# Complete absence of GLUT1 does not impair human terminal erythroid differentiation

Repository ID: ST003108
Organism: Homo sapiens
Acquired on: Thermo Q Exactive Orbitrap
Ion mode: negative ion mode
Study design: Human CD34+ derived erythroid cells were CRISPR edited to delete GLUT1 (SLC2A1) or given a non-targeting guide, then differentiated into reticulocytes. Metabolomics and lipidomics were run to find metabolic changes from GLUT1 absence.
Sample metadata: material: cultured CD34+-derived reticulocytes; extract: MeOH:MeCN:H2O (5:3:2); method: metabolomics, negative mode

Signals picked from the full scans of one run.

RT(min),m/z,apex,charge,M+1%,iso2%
0.60,578.562,4.4e5,-,-,-
0.60,384.718,3.7e5,-,-,-
0.60,234.868,3.7e5,-,-,-
0.60,104.034,3.6e5,-,-,-
0.60,253.086,3.4e5,1,12,-
0.60,446.671,3.3e5,-,-,-
0.60,130.888,2.9e5,-,-,-
0.60,128.891,2.7e5,-,-,-
0.60,294.824,2.5e5,-,-,-
0.60,292.827,2.3e5,-,-,-
0.60,168.856,2.3e5,-,-,-
0.60,236.865,2.1e5,-,-,-
0.60,131.045,1.7e5,-,-,-
0.60,368.757,1.7e5,-,-,-
0.60,310.798,1.2e5,-,-,-
0.60,366.760,1.1e5,-,-,-
0.60,250.843,7.9e4,-,-,-
0.61,278.829,6.3e5,-,-,-
0.61,276.832,5.1e5,-,-,-
0.61,220.870,3.3e5,-,-,-
0.61,224.819,3.3e5,-,-,-
0.61,218.873,3.1e5,-,-,-
0.61,292.845,3.0e5,-,-,-
0.61,146.982,2.9e5,-,-,-
0.61,280.827,2.7e5,-,-,-
0.61,203.020,2.6e5,-,-,-
0.61,386.017,2.5e5,-,-,-
0.61,294.803,2.4e5,-,-,-
0.61,162.911,1.8e5,-,-,-
0.61,377.085,1.5e5,-,-,-
0.61,161.993,1.3e5,-,-,-
0.61,119.946,9.0e4,-,-,-
0.61,401.991,8.9e4,-,-,-
0.61,306.076,3.3e6,1,11,4
0.61,102.955,2.3e6,-,-,-
0.61,328.058,9.2e5,1,12,-
0.61,104.952,8.0e5,-,-,-
0.61,269.088,7.9e5,-,-,-
0.61,353.009,6.3e5,-,-,-
0.61,355.006,4.2e5,-,-,-
0.61,410.967,3.1e5,-,-,-
0.61,412.964,3.0e5,-,-,-
0.61,160.914,2.5e5,-,-,-
0.61,242.918,2.4e5,-,-,-
0.61,164.956,2.3e5,-,-,-
0.61,428.938,2.1e5,-,-,-
0.61,234.886,2.1e5,-,-,-
0.61,368.982,2.1e5,-,-,-
0.61,426.941,2.0e5,-,-,-
0.61,232.889,2.0e5,-,-,-
0.61,486.897,1.9e5,-,-,-
0.61,314.893,1.7e5,-,-,-
0.61,228.902,1.6e5,-,-,-
0.61,324.921,1.5e5,-,-,-
0.61,338.937,1.4e5,-,-,-
0.61,244.915,1.4e5,-,-,-
0.61,256.934,1.4e5,-,-,-
0.61,230.899,1.4e5,-,-,-
0.61,79.955,1.3e5,-,-,-
0.61,344.032,1.2e5,-,-,-
0.61,258.931,1.1e5,-,-,-
0.61,148.979,1.0e5,-,-,-
0.61,176.008,1.0e5,-,-,-
0.61,205.017,9.4e4,-,-,-
0.61,312.903,8.3e4,-,-,-
0.61,244.897,8.0e4,-,-,-
0.61,488.894,7.5e4,-,-,-
0.61,248.863,7.4e4,-,-,-
0.62,237.091,6.6e7,1,8,4
0.62,215.032,2.6e7,1,7,33
0.62,179.055,8.4e6,1,7,1
0.62,89.023,6.8e6,1,3,1
0.62,295.050,6.7e6,1,8,36
0.62,116.971,2.5e6,1,3,20
0.62,113.023,1.9e6,1,5,-
0.62,119.033,1.8e6,-,-,-
0.62,71.012,1.8e6,1,3,-
0.62,161.044,1.6e6,1,8,-
0.62,101.023,1.5e6,1,5,-
0.62,311.024,1.0e6,1,9,42
0.62,143.034,9.4e5,1,7,-
0.62,181.071,8.6e5,1,6,-
0.62,88.039,6.0e5,-,-,-
0.62,85.028,4.0e5,-,-,-
0.62,118.049,3.9e5,-,-,-
0.62,238.089,3.9e5,-,-,-
0.62,363.037,3.9e5,-,-,-
0.62,74.023,3.3e5,-,-,-
0.62,377.053,2.9e5,-,-,-
0.62,156.027,2.9e5,-,-,-
0.62,217.047,2.8e5,-,-,-
0.62,127.050,2.4e5,-,-,-
0.62,198.975,2.4e5,-,-,-
0.62,184.959,2.3e5,-,-,-
0.62,280.978,2.0e5,-,-,-
0.62,370.979,1.6e5,-,-,-
0.62,157.011,1.6e5,-,-,-
0.62,170.943,1.5e5,-,-,-
0.62,418.158,1.5e5,-,-,-
0.62,365.034,1.4e5,-,-,-
0.62,145.998,1.4e5,-,-,-
0.62,268.104,1.4e5,-,-,-
0.62,219.045,1.3e5,-,-,-
0.62,357.050,1.3e5,-,-,-
0.62,186.037,1.3e5,-,-,-
0.62,348.966,1.3e5,-,-,-
0.62,334.950,1.1e5,-,-,-
0.62,171.026,1.1e5,-,-,-
0.62,613.089,1.0e5,-,-,-
0.62,197.060,1.0e5,-,-,-
0.62,277.033,9.7e4,-,-,-
0.62,125.023,9.6e4,-,-,-
0.62,348.121,9.1e4,-,-,-
0.62,379.050,8.7e4,-,-,-
0.62,299.043,8.2e4,-,-,-
0.62,223.027,8.2e4,-,-,-
0.62,334.105,8.0e4,-,-,-
0.62,200.972,8.0e4,-,-,-
0.62,305.079,4.6e6,-,-,-
0.62,141.016,3.5e6,1,4,-
0.62,319.094,2.9e6,1,11,4
0.62,497.172,1.3e6,1,17,7
0.62,225.061,8.8e5,1,9,7
0.62,346.056,7.6e5,1,10,-
0.62,321.053,4.5e5,-,-,-
0.62,387.082,3.7e5,-,-,-
0.62,131.034,3.7e5,-,-,-
0.62,373.066,3.4e5,1,9,-
0.62,335.068,3.3e5,1,8,13
0.62,401.097,2.8e5,1,13,-
0.62,513.145,2.4e5,-,-,-
0.62,431.024,2.1e5,-,-,-
0.62,475.190,2.0e5,-,-,-
0.62,555.130,2.0e5,-,-,-
0.62,239.077,1.7e5,-,-,-
0.62,307.074,1.7e5,-,-,-
0.62,469.085,1.7e5,-,-,-
0.62,455.069,1.5e5,-,-,-
0.62,252.947,1.4e5,-,-,-
0.62,565.159,1.4e5,1,38,-
0.62,359.119,1.4e5,-,-,-
0.62,445.040,1.3e5,-,-,-
0.62,379.011,1.3e5,-,-,-
0.62,165.040,1.2e5,-,-,-
0.62,170.042,1.2e5,-,-,-
0.62,459.056,1.2e5,-,-,-
0.62,571.105,1.1e5,-,-,-
0.62,441.053,1.1e5,-,-,-
0.62,436.970,1.1e5,-,-,-
0.62,446.998,1.0e5,-,-,-
0.62,557.127,1.0e5,-,-,-
0.62,461.015,8.8e4,-,-,-
0.62,579.174,8.5e4,-,-,-
0.62,403.056,8.0e4,-,-,-
0.62,543.017,7.5e4,-,-,-
0.62,488.983,7.4e4,-,-,-
0.63,156.990,1.8e5,-,-,-
0.63,540.054,1.2e5,1,37,-
0.63,662.101,1.2e5,-,-,-
0.63,154.061,1.2e5,-,-,-
0.63,364.118,1.1e5,-,-,-
0.63,128.003,1.0e5,-,-,-
0.63,483.100,1.0e5,-,-,-
0.63,73.028,9.8e4,-,-,-
0.63,83.023,9.4e4,-,-,-
0.63,362.981,8.4e4,-,-,-
0.63,389.040,7.4e4,-,-,-
0.64,114.054,1.0e5,-,-,-
0.65,218.103,1.3e5,-,-,-
0.65,138.055,1.1e5,-,-,-
0.65,378.133,7.6e4,-,-,-
0.65,195.087,7.3e4,-,-,-
0.66,238.931,1.2e5,-,-,-
0.67,320.934,8.9e4,-,-,-
0.69,127.000,3.1e6,-,-,-
0.69,112.984,2.4e6,-,-,-
0.69,276.991,4.8e5,1,6,2
0.69,209.004,4.3e5,-,-,-
0.69,291.007,4.1e5,1,7,-
0.69,194.988,4.0e5,1,6,1
0.69,223.019,2.6e5,-,-,-
0.69,358.995,2.6e5,1,10,-
0.69,373.010,2.2e5,1,10,-
0.69,305.023,2.2e5,-,-,-
0.69,142.974,1.3e5,-,-,-
0.69,374.969,1.2e5,1,8,8
0.69,292.966,1.1e5,-,-,-
0.69,306.981,1.1e5,1,9,-
0.69,387.026,1.1e5,1,9,-
0.69,440.998,9.6e4,1,11,-
0.69,455.013,7.6e4,1,12,-
0.69,456.972,7.4e4,1,13,7
0.70,262.976,4.4e5,1,6,2
0.70,344.979,2.5e5,1,7,4
0.70,330.963,2.0e5,1,7,4
0.70,360.953,1.1e5,1,8,8
0.70,388.984,1.1e5,1,9,-
0.70,426.982,8.7e4,-,-,-
0.70,412.966,8.0e4,1,7,9
0.71,346.937,9.5e4,1,9,-
